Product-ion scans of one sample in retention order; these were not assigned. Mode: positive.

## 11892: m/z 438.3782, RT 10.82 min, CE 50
61.1572:0.776 111.0045:0.982 176.4517:0.833 303.8323:1.000

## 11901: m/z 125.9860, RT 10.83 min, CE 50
42.6453:0.392 44.6705:0.455 53.8061:0.386 76.1245:0.385 76.1460:0.427 84.9599:0.645 86.5346:0.445 108.0444:1.000

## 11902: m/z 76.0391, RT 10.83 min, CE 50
47.3683:0.885 76.0390:1.000

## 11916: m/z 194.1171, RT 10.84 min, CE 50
58.0651:0.294 107.0495:0.220 135.0440:1.000 194.1169:0.650

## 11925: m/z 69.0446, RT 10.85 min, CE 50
40.6096:0.135 42.5602:0.115 69.0446:1.000

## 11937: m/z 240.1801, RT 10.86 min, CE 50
67.8348:0.818 81.2771:0.800 84.1713:1.000 94.5354:0.825 128.3600:0.849 143.7443:0.812 150.4622:0.782

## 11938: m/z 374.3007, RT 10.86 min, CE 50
53.4219:0.792 64.0747:0.667 66.3919:0.624 98.3699:0.720 105.1257:0.960 140.2264:1.000 181.6870:0.855 311.5526:0.646

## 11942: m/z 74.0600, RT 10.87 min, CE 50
46.0650:1.000

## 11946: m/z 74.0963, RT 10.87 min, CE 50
46.0650:0.100 74.0964:1.000

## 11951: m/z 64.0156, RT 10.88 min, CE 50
52.2880:0.971 55.3547:1.000

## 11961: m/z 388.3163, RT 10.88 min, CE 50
60.2002:0.774 67.1247:0.885 76.2559:0.775 83.1088:0.801 89.0596:0.886 101.2689:0.729 140.7078:0.851 147.7188:1.000

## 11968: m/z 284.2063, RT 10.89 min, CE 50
62.5318:0.739 71.0005:0.741 82.9139:0.887 89.4506:1.000 212.8497:0.885

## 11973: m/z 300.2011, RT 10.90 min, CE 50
55.1807:0.889 67.1382:0.970 71.7321:0.891 119.1871:0.935 125.3433:0.900 238.8637:1.000

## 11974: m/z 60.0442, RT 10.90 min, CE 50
42.0337:0.022 43.0178:0.375 60.0443:1.000

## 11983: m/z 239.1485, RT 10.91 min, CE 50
70.0647:0.389 88.0758:0.378 89.0598:1.000 131.1183:0.617 166.9806:0.263

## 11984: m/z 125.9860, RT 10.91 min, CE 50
83.9813:0.461 84.9599:0.612 108.0447:1.000

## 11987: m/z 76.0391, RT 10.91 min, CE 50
43.5304:0.607 47.9004:0.721 49.2818:0.578 53.0453:0.560 55.1904:0.608 76.0394:1.000

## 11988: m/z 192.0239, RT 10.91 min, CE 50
62.9817:1.000 80.1107:0.859 192.0247:0.985

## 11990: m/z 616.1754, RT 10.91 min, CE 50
352.8225:0.152 497.1435:0.757 498.1502:0.888 557.1613:0.882 616.1775:1.000

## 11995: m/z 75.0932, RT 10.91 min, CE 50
46.0650:1.000 47.0685:0.732 48.3623:0.365 53.0618:0.452 66.8963:0.408

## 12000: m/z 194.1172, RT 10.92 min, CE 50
58.0651:0.225 107.0492:0.203 135.0440:1.000 182.9782:0.080 194.1170:0.576

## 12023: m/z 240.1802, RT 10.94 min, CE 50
79.9780:0.873 123.9702:0.835 126.8456:1.000 165.9756:0.899

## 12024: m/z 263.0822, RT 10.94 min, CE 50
75.5088:0.866 80.7868:0.805 228.7225:0.938 263.0802:1.000

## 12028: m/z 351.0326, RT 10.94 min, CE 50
85.0285:1.000 106.0125:0.234 116.9851:0.394 159.9906:0.385 315.0147:0.503

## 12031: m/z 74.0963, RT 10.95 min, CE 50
46.0650:0.103 74.0963:1.000

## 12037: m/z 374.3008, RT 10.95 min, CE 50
54.2012:0.918 54.7392:0.990 57.1286:0.924 97.9274:1.000

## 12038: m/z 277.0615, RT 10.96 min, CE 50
53.5996:0.895 64.3149:0.916 75.3409:0.849 76.9750:0.927 110.4470:0.883 171.3521:1.000 203.7004:0.839 268.0948:0.954 277.0581:0.931

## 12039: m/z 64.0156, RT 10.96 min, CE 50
41.4521:0.932 41.4835:0.925 42.4503:0.910 43.6027:0.835 45.8717:0.872 48.9706:0.730 51.0229:0.847 51.8345:1.000 52.0234:0.831 52.9463:0.936 53.2340:0.861 53.7535:0.852 53.9814:0.792 57.0270:0.815 57.2233:0.984 58.2698:0.870 58.4344:0.903 58.6389:0.897 59.1734:0.942 59.9180:0.743

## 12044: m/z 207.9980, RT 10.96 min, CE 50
147.2556:0.903 152.1219:0.936 176.9876:1.000

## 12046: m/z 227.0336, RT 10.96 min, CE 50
59.8940:1.000 73.1671:0.975 99.0560:0.976

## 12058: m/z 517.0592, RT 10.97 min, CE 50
71.5539:0.597 116.6014:0.577 176.5035:0.521 280.0140:1.000 494.7333:0.526

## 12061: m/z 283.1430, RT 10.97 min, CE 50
89.0598:0.749 180.9990:0.538 193.1048:0.552 239.1057:1.000

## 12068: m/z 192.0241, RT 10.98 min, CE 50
62.9817:0.723 74.2925:0.757 192.0235:1.000

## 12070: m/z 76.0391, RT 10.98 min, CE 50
42.2503:0.922 44.6140:0.901 70.1755:1.000

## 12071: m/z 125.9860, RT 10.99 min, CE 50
108.0441:1.000 120.8058:0.440

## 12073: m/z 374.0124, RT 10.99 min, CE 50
73.5729:0.775 76.1633:0.826 124.9031:0.763 141.9050:0.771 182.9710:1.000

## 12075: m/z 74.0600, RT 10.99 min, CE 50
46.0651:1.000 74.0601:0.079

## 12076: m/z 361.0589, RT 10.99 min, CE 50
214.0064:1.000 259.0907:0.285 259.2710:0.307 287.7920:0.320

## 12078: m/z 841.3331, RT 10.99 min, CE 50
88.0117:0.520 103.0314:0.490 110.0711:1.000 269.8765:0.510 348.9141:0.507 423.6504:0.484 458.3788:0.483 609.2818:0.589 696.7900:0.636

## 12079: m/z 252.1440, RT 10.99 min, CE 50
60.2098:0.304 67.6135:0.338 104.1071:1.000 115.8602:0.286

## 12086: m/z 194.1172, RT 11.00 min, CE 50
58.0651:0.345 107.0491:0.221 135.0440:1.000 194.1179:0.439

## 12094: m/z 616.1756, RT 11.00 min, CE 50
104.0411:0.125 358.2476:0.105 483.1284:0.233 497.1443:0.502 498.1509:0.712 557.1634:1.000 616.1761:0.995

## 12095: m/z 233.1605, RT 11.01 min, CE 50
60.0557:0.547 70.0651:1.000 96.0050:0.351 110.0964:0.432 112.1127:0.543 114.1020:0.371 128.1070:0.598 174.1121:0.515 233.1629:0.604

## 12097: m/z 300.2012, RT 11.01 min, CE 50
81.1843:0.911 88.0713:0.883 185.4279:1.000 263.7639:0.821

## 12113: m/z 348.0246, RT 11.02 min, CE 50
97.0284:0.120 136.0617:1.000 292.0492:0.029 301.6874:0.027

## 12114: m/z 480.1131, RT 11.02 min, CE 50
161.2049:0.893 204.0188:1.000 272.9854:0.872 371.3330:0.824 451.9554:0.965

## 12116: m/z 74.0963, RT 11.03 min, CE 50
46.0651:0.102 74.0964:1.000

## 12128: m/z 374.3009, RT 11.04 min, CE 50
59.9288:0.902 69.6925:0.950 69.9588:0.985 152.7201:0.878 361.2220:1.000

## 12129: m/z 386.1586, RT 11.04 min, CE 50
50.9463:0.902 60.3952:1.000 61.0348:0.977 134.7240:0.742 197.2778:0.817

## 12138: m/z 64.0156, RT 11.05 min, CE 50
40.3762:0.821 42.1473:0.807 42.7652:0.841 44.7670:0.846 44.9283:0.828 46.6341:0.943 46.6847:0.759 46.8036:0.783 47.2740:0.850 47.5043:0.917 49.2144:0.837 51.9685:0.846 54.3889:0.860 55.1920:0.740 56.2643:0.843 56.7812:0.786 58.2319:1.000 60.2478:0.770 60.9265:0.854

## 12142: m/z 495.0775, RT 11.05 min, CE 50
69.0748:0.955 84.0445:1.000 118.8819:0.822 337.9078:0.896

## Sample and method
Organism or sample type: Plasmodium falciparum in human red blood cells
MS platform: Thermo Orbitrap Exploris 240
Sample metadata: material: red blood cells; dose: 41 µM; time: 12 h; strain: PfD7-GFP; health: infected; chromatography: HILIC; Atlantis Premier BEH Z-HILIC (100 x 2.1mm, 1.7um)
Study: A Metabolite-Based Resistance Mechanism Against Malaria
